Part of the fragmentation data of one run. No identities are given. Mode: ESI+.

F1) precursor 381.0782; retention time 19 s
138.018	5
143.041	5
148.038	12
150.089	7
152.095	4
176.064	12
177.075	6
178.048	7
191.986	4
203.048	4
215.032	6
218.106	4
220.029	6
221.054	5
221.123	8
229.047	4
231.037	6
240.036	8
247.039	5
247.057	5
261.023	6
293.047	7
306.992	7
330.980	3
335.029	4
338.029	6
338.119	6
362.971	6
363.056	5
365.002	7
379.152	9
381.075	100

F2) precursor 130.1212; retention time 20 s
83.010	5
84.041	18
84.080	21
85.067	13
97.025	9
130.122	100

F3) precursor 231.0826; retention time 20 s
98.970	11
108.954	5
113.951	7
116.070	11
141.979	7
142.039	11
153.986	6
155.023	9
157.988	4
160.975	8
162.967	7
163.106	11
195.037	7
213.052	4
224.096	10
231.083	100

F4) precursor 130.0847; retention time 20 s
84.048	6
84.078	59
84.958	5
113.015	10
128.021	7
130.084	100

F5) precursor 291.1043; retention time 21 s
81.032	8
82.027	6
97.027	7
106.048	8
124.992	10
127.037	7
134.961	5
143.004	11
144.099	10
158.075	5
160.079	9
163.994	10
171.948	6
182.038	5
189.026	7
233.023	7
243.988	13
250.977	6
291.102	100

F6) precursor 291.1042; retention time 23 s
98.973	6
115.056	5
124.987	5
126.970	8
128.987	8
142.085	9
144.100	12
152.072	5
154.934	3
155.975	5
211.010	7
219.973	5
234.144	7
245.060	6
253.027	4
291.102	100

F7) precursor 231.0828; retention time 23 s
93.061	11
123.014	11
124.999	12
134.972	8
141.962	8
143.009	17
157.964	7
157.986	7
189.962	9
189.987	7
208.999	16
212.131	8
229.212	4
231.085	100

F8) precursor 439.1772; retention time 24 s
97.023	10
129.033	8
152.104	9
164.015	5
189.011	10
228.077	6
229.074	10
231.083	100
231.281	5
232.064	5
232.088	28
233.028	11
233.083	8
234.024	6
248.991	4
266.068	11
274.058	12
276.119	7
286.962	5
290.998	5
294.037	8
298.976	11
299.015	10
335.071	10

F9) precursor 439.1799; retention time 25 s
87.041	7
133.016	11
146.051	7
162.069	11
182.032	8
218.096	10
231.049	9
231.081	100
232.083	7
233.148	7
237.049	14
302.973	6
307.077	10
315.037	11
327.814	11
342.970	6
347.007	7
423.258	6

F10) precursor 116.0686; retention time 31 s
75.026	37
89.955	10
93.034	100
116.065	97

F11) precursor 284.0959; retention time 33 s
99.046	16
109.099	10
152.056	100
153.046	7
163.038	12
169.945	15
177.048	6
192.935	8
239.926	8
244.030	14

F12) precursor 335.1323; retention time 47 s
216.960	8
222.979	6
237.986	11
256.906	4
257.915	9
261.987	9
263.006	7
317.106	9
335.131	100

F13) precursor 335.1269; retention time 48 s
84.030	4
129.041	6
142.014	6
142.029	5
158.995	6
173.074	6
197.003	8
208.963	6
212.965	11
214.988	5
220.952	6
248.955	5
273.984	4
289.259	7
294.084	4
301.087	3
318.022	3
320.079	6
321.956	4
329.876	4
333.032	6
335.127	100

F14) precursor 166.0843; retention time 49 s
90.945	6
91.052	6
103.057	5
116.992	7
120.078	100
121.078	5
122.043	7
124.088	7
136.948	6
143.009	15
144.018	8
149.066	10
166.082	36

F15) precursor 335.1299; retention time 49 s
87.097	5
116.064	8
123.071	7
149.060	8
151.095	6
158.926	8
173.075	10
180.889	6
233.024	18
233.069	7
259.056	5
266.998	7
274.947	7
287.976	8
289.952	9
294.096	6
301.010	4
302.814	6
304.833	6
313.203	7
314.934	5
316.976	8
319.030	7
322.898	6
324.970	10
335.130	100

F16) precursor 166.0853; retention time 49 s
84.959	6
103.055	10
120.078	100
131.047	9
146.940	9
149.063	6
154.015	11
156.949	5
166.083	51

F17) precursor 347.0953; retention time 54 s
119.032	8
125.022	5
139.054	17
175.995	8
179.041	5
188.095	19
193.979	10
215.010	8
215.064	10
216.955	15
223.902	8
229.946	18
233.027	11
237.013	7
246.205	13
260.013	12
260.975	17
261.013	7
263.835	8
270.971	7
271.070	11
285.885	7
293.037	7
302.985	9
303.046	8
303.118	15
321.150	9
335.144	12
347.094	100

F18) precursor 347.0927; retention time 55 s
159.032	11
169.048	8
190.047	6
198.066	8
200.947	7
211.936	12
215.071	5
231.049	13
233.969	17
234.967	10
236.045	6
243.126	9
250.014	8
256.979	5
261.096	11
269.036	9
276.085	7
277.066	7
289.017	11
289.128	19
303.102	5
304.044	5
318.242	6
319.055	5
335.876	5
336.022	6
338.938	16
339.079	9
339.142	9
347.093	100

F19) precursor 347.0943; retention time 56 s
85.027	10
103.047	10
110.070	7
124.046	7
167.912	6
177.048	10
211.000	9
211.098	10
212.953	9
215.895	9
221.014	9
222.072	7
226.899	9
262.914	10
285.005	9
303.097	15
310.103	10
314.051	13
316.983	11
318.112	9
322.909	6
324.906	7
325.094	12
329.981	8
337.053	7
337.954	11
342.950	7
345.013	11
347.093	100

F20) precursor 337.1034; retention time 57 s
121.024	8
144.981	10
177.979	7
182.004	10
188.969	4
190.944	7
194.082	8
230.005	5
231.190	8
247.044	12
251.119	8
266.965	10
269.887	6
272.966	9
286.893	8
289.092	10
290.885	11
296.090	7
298.993	5
303.110	6
317.033	8
321.141	5
323.977	10
331.225	6
333.929	5
337.102	100

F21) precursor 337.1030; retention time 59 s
126.052	12
167.912	8
186.997	16
194.876	10
198.021	7
204.946	7
222.862	9
226.864	7
233.014	8
248.982	5
255.136	7
260.914	11
261.085	10
269.090	8
279.043	10
283.012	6
290.957	6
294.890	5
302.938	12
307.997	11
308.899	7
319.112	8
328.058	11
337.104	100

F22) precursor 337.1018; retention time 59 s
125.035	13
127.035	11
169.045	12
172.985	10
181.090	13
183.039	8
199.108	8
226.974	11
228.002	9
250.019	9
258.974	9
263.041	11
276.059	10
278.948	12
279.943	8
280.909	8
302.998	9
307.221	11
311.965	8
325.361	8
327.022	11
337.104	100

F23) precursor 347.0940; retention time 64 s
95.047	8
111.041	7
121.022	7
136.059	8
163.060	12
174.904	9
186.966	11
197.016	18
205.052	5
213.945	6
224.982	10
227.038	6
227.771	4
247.935	11
260.992	7
261.905	8
262.896	8
265.046	8
265.077	7
272.053	9
284.127	10
286.995	11
294.024	10
299.987	6
300.998	8
302.029	6
303.034	6
303.098	30
305.989	6
307.071	8
316.933	6
331.969	9
337.103	5
347.092	100

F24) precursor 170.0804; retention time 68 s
86.954	10
124.066	5
159.065	6
170.078	100

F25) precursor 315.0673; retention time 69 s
101.020	13
105.031	100
106.038	8
122.092	4
123.043	11
129.016	12
147.025	2
149.060	6
221.057	3
249.062	3
251.055	5
266.792	2
279.056	5
298.993	2
315.065	10

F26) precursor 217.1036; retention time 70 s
84.082	2
98.975	3
105.034	16
106.034	2
132.956	4
142.993	2
147.043	2
150.990	3
156.075	2
158.997	4
161.021	2
168.988	4
172.946	2
174.990	2
187.924	2
195.013	2
202.986	2
206.983	3
217.103	100

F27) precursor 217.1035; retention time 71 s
105.033	10
114.967	6
126.970	11
151.081	5
158.994	12
170.143	8
190.983	3
217.103	100

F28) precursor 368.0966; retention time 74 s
105.031	4
132.044	4
133.096	2
145.056	3
146.046	2
151.110	3
169.123	4
177.043	2
178.049	9
179.046	2
188.036	3
193.085	3
196.122	2
206.044	100
207.048	16
219.004	2
227.019	2
229.998	2
237.058	2
248.990	2
263.010	3
267.042	2
293.978	2
317.181	3
328.032	2
330.090	2
340.839	2
346.924	3
368.092	13

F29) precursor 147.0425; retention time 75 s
91.052	10
114.946	5
119.030	8
119.049	25
130.003	8
147.039	100

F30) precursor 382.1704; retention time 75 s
97.015	6
116.015	5
125.036	9
145.008	8
147.038	8
165.113	10
166.042	7
183.078	6
184.093	10
191.863	10
202.110	16
203.101	3
205.085	3
209.028	7
220.116	100
221.115	10
252.070	6
380.060	8
380.207	9
380.233	5

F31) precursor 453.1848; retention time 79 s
119.050	5
133.067	5
135.073	5
143.067	6
145.037	6
147.030	4
151.039	4
151.057	5
160.070	20
177.052	5
187.983	5
202.086	6
203.090	4
205.128	18
206.136	5
210.092	6
215.986	4
216.994	4
225.078	4
240.032	4
244.163	4
268.092	4
273.069	4
322.127	7
338.015	4
367.005	4
367.165	7
378.112	5
390.899	6
405.140	4
407.169	4
409.130	4
409.190	4
434.229	6
450.401	4
453.185	100

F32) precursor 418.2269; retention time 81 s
89.053	7
105.028	3
129.051	2
133.088	2
136.035	6
145.022	4
151.095	4
167.068	3
177.057	7
177.112	11
180.085	6
209.058	3
215.015	3
237.998	2
239.147	100
240.153	25
241.146	4
242.046	2
255.101	6
325.073	3
360.088	4
365.713	5
398.191	4
416.155	2
418.226	8

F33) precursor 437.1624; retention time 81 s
87.038	2
121.064	2
134.055	3
139.036	2
145.011	2
145.033	2
160.077	3
170.057	1
177.002	2
177.053	4
180.031	3
197.011	2
217.088	2
221.087	2
247.025	3
255.136	2
271.109	2
275.110	39
276.110	3
285.090	1
290.982	1
307.045	2
326.063	3
333.114	2
335.064	2
370.998	2
379.129	2
379.159	3
389.041	2
395.168	2
399.266	2
405.072	2
419.152	2
427.937	2
433.924	2
437.160	100

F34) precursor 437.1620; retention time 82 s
87.065	10
150.936	7
157.106	12
160.073	6
171.026	8
191.073	9
197.013	21
211.044	9
217.060	6
231.111	10
239.036	11
248.979	5
250.102	8
255.069	8
258.089	9
264.016	5
275.107	36
282.028	6
346.014	9
347.948	8
379.149	9
390.000	13
395.720	13
404.161	6
420.120	5
437.160	100

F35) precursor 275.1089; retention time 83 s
107.932	8
144.096	24
159.090	9
177.053	16
190.101	7
210.008	10
234.089	20
236.967	11
256.068	10
258.085	7
275.109	100

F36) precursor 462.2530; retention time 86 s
85.025	4
89.056	4
97.026	2
109.026	2
119.050	2
133.085	9
135.114	2
146.062	4
177.113	9
178.059	2
194.089	3
212.058	2
213.073	3
216.977	2
239.149	3
262.086	2
262.155	3
266.997	3
283.173	100
284.178	33
285.174	9
305.150	4
356.192	3
382.985	2
421.148	2
435.465	2
446.152	2
460.199	4
462.255	25

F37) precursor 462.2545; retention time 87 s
89.059	19
97.027	5
117.055	3
127.031	4
133.083	16
135.073	4
154.083	2
164.065	3
177.046	2
177.117	8
181.096	3
195.122	3
196.123	3
197.119	2
207.121	3
232.069	4
257.992	4
265.001	2
276.991	2
278.993	3
279.153	3
282.303	3
283.112	4
283.174	100
284.181	15
284.228	2
285.187	2
289.105	3
293.917	4
297.154	3
299.145	3
305.163	3
415.126	2
442.948	3
460.143	2
462.248	8

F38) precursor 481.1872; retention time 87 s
131.069	2
145.026	2
171.095	2
174.084	2
175.093	2
177.053	11
207.116	3
212.074	2
225.003	2
231.086	2
234.107	3
234.966	3
235.050	2
249.954	2
261.132	6
261.165	2
293.036	2
293.981	2
302.993	2
306.975	2
307.966	2
318.987	2
319.134	77
319.187	2
320.135	10
320.178	4
321.068	2
321.138	2
335.050	2
379.007	2
397.020	2
415.106	2
423.182	8
423.220	2
481.187	100

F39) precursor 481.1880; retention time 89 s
127.047	7
140.962	5
145.026	9
152.068	5
177.054	23
178.054	8
187.116	4
208.946	4
226.114	4
233.190	5
233.934	4
234.961	5
248.935	5
248.992	4
252.973	4
254.157	5
255.911	4
274.099	5
290.982	5
298.156	7
302.994	4
309.000	7
319.137	35
320.135	12
325.011	3
327.018	5
333.988	3
347.146	5
368.063	5
397.050	4
404.992	15
452.178	4
456.701	8
461.025	8
461.061	4
481.188	100

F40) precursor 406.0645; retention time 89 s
110.970	3
117.032	7
134.034	2
135.084	2
145.007	3
145.030	9
146.026	3
158.986	2
174.987	3
177.052	100
178.058	7
179.062	6
179.171	2
188.071	2
199.033	5
212.965	3
213.022	3
217.042	3
233.024	14
240.026	2
246.983	2
248.989	3
267.000	4
269.021	2
287.021	2
302.118	2
341.201	4
355.074	3
389.024	2
399.061	2

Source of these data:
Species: Citrus sinensis
Acquired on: maXis 4G
This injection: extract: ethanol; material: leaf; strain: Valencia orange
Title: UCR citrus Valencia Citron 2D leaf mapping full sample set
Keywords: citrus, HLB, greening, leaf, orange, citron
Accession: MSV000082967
